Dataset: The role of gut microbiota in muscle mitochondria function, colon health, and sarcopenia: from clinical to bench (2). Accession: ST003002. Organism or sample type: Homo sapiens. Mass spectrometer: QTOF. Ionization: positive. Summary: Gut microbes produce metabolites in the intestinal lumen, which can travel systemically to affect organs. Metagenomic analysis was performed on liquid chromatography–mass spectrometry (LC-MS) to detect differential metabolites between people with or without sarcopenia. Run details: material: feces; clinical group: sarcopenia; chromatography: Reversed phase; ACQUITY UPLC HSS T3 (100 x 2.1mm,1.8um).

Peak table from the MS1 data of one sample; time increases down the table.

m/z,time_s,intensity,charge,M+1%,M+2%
247.0,231,4.2e2,-,-,-
170.1,231,3.9e2,-,-,-
109.1,231,3.6e2,-,-,-
151.1,231,3.4e2,-,-,-
281.2,231,5.3e2,-,-,-
304.2,231,4.9e2,-,-,-
263.1,231,4.5e2,-,-,-
204.1,232,1.6e3,-,-,-
319.1,232,1.2e3,-,-,-
185.1,232,1.1e3,-,-,-
509.3,232,1.0e3,-,-,-
197.1,232,6.3e2,-,-,-
297.2,232,5.9e2,-,-,-
253.1,232,4.1e2,-,-,-
321.2,232,3.2e2,-,-,-
325.2,232,2.1e3,1,16,-
159.1,232,1.8e3,-,-,-
119.1,232,1.8e3,-,-,-
203.1,232,1.5e3,-,-,-
385.2,232,1.3e3,-,-,-
339.2,232,1.2e3,-,-,-
235.2,232,1.1e3,-,-,-
757.4,232,1.1e3,-,-,-
115.1,232,1.1e3,-,-,-
377.2,232,1.0e3,1,36,-
221.2,232,9.7e2,-,-,-
249.1,232,9.3e2,-,-,-
239.1,232,9.1e2,-,-,-
267.2,232,6.8e2,-,-,-
382.2,232,6.7e2,-,-,-
380.2,232,5.2e2,-,-,-
265.2,232,5.1e2,-,-,-
163.1,232,4.9e2,-,-,-
79.1,232,3.8e2,-,-,-
381.2,232,3.7e2,-,-,-
237.1,232,3.6e2,-,-,-
379.2,232,3.2e2,-,-,-
199.1,232,2.9e2,-,-,-
134.1,233,2.2e3,-,-,-
241.1,233,1.8e3,-,-,-
